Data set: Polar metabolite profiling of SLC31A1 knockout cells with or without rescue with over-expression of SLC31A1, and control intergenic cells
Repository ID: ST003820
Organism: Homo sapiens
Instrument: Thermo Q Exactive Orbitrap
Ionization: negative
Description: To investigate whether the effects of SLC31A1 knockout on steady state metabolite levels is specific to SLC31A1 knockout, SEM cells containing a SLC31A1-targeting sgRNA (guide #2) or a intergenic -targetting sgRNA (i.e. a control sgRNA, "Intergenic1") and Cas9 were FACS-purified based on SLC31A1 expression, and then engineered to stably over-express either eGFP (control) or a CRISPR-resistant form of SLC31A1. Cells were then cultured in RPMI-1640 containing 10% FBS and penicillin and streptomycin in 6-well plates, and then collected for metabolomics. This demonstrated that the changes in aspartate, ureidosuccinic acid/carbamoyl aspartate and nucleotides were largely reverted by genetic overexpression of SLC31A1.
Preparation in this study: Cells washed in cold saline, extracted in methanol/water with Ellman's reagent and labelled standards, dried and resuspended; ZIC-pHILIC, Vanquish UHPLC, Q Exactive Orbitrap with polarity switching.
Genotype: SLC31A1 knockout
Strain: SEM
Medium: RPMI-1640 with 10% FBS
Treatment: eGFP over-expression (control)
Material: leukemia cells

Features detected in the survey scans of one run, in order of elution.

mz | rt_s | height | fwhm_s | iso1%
410.026 | 519 | 1.5e6 | 5 | -
229.035 | 519 | 1.4e6 | 5 | -
298.887 | 519 | 1.3e6 | 4 | -
333.063 | 519 | 1.2e6 | 6 | -
283.987 | 519 | 1.1e6 | 11 | -
275.022 | 519 | 1.1e6 | 6 | -
166.015 | 519 | 1.0e6 | 30 | -
413.038 | 519 | 1.0e6 | 5 | -
295.886 | 519 | 9.5e5 | 12 | -
381.011 | 519 | 9.1e5 | 5 | -
364.070 | 519 | 9.1e5 | 4 | 30
323.882 | 519 | 7.7e5 | 8 | -
373.070 | 519 | 6.8e5 | 5 | -
394.009 | 519 | 6.7e5 | 6 | -
322.881 | 519 | 6.6e5 | 10 | -
427.940 | 519 | 6.6e5 | 21 | -
292.888 | 519 | 5.4e5 | 5 | -
157.062 | 519 | 4.8e5 | 13 | -
291.036 | 519 | 4.6e5 | 3 | -
328.884 | 519 | 4.5e5 | 3 | -
325.882 | 519 | 4.5e5 | 8 | -
441.033 | 519 | 4.4e5 | 5 | -
352.025 | 519 | 3.8e5 | 13 | -
334.992 | 519 | 3.8e5 | 5 | -
294.885 | 519 | 3.7e5 | 6 | -
335.016 | 519 | 3.7e5 | 8 | -
488.999 | 519 | 3.6e5 | 5 | -
350.054 | 519 | 3.5e5 | 8 | -
336.073 | 519 | 3.0e5 | 5 | -
380.016 | 519 | 3.0e5 | 5 | -
362.054 | 520 | 3.4e6 | 7 | 19
323.079 | 520 | 3.2e6 | 5 | 9
351.074 | 520 | 2.4e6 | 8 | -
361.058 | 520 | 1.0e6 | 5 | -
262.057 | 520 | 9.2e5 | 5 | -
322.083 | 520 | 8.1e5 | 5 | -
353.090 | 520 | 7.9e5 | 5 | -
350.078 | 520 | 5.7e5 | 6 | -
361.990 | 520 | 4.4e5 | 5 | -
438.966 | 520 | 3.9e5 | 6 | -
420.955 | 520 | 3.4e5 | 8 | -
397.964 | 520 | 2.9e6 | 22 | -
179.056 | 520 | 2.3e6 | 8 | -
268.018 | 520 | 2.1e6 | 7 | -
343.980 | 520 | 1.8e6 | 8 | -
315.985 | 520 | 1.8e6 | 8 | -
625.951 | 520 | 1.4e6 | 5 | -
192.051 | 520 | 1.3e6 | 19 | -
240.003 | 520 | 1.2e6 | 5 | -
202.055 | 520 | 1.1e6 | 10 | -
279.059 | 520 | 1.1e6 | 2 | -
235.046 | 520 | 1.1e6 | 12 | -
290.069 | 520 | 1.1e6 | 4 | -
217.036 | 520 | 1.1e6 | 14 | -
217.048 | 520 | 1.1e6 | 8 | -
199.036 | 520 | 1.0e6 | 11 | -
561.970 | 520 | 1.0e6 | 10 | -
276.987 | 520 | 1.0e6 | 22 | -
546.959 | 520 | 9.9e5 | 10 | -
403.093 | 520 | 8.7e5 | 17 | -
196.029 | 520 | 8.2e5 | 13 | -
213.052 | 520 | 8.0e5 | 6 | -
324.880 | 520 | 7.9e5 | 10 | -
268.801 | 520 | 7.2e5 | 5 | -
283.011 | 520 | 7.0e5 | 10 | -
202.036 | 520 | 6.7e5 | 13 | -
138.986 | 520 | 6.2e5 | 10 | -
220.993 | 520 | 6.2e5 | 6 | -
246.057 | 520 | 6.1e5 | 23 | -
278.024 | 520 | 6.0e5 | 6 | -
296.885 | 520 | 5.9e5 | 6 | -
318.987 | 520 | 5.8e5 | 7 | -
277.057 | 520 | 5.5e5 | 6 | -
317.981 | 520 | 5.3e5 | 6 | -
119.035 | 520 | 4.9e5 | 13 | -
438.020 | 520 | 4.8e5 | 5 | -
242.067 | 520 | 4.7e5 | 6 | -
88.988 | 520 | 4.6e5 | 13 | -
360.988 | 520 | 4.5e5 | 6 | -
506.982 | 520 | 4.4e5 | 6 | -
426.954 | 520 | 4.0e5 | 17 | -
466.961 | 520 | 3.9e5 | 8 | -
290.033 | 520 | 3.6e5 | 5 | -
346.973 | 520 | 3.5e5 | 6 | -
419.959 | 520 | 3.2e5 | 5 | -
427.053 | 520 | 3.2e5 | 5 | -
306.065 | 520 | 3.2e5 | 6 | -
292.965 | 520 | 3.1e5 | 6 | -
299.966 | 520 | 3.1e5 | 8 | -
274.025 | 520 | 3.0e5 | 3 | -
284.775 | 520 | 3.0e5 | 5 | -
285.009 | 521 | 4.4e5 | 10 | -
366.987 | 521 | 4.2e5 | 17 | -
247.046 | 521 | 3.3e5 | 10 | -
189.021 | 522 | 3.4e6 | 11 | -
314.966 | 522 | 2.8e6 | 10 | -
217.083 | 522 | 2.5e6 | 13 | -
200.020 | 522 | 1.8e6 | 8 | -
156.030 | 522 | 1.4e6 | 10 | -
173.009 | 522 | 1.2e6 | 22 | -
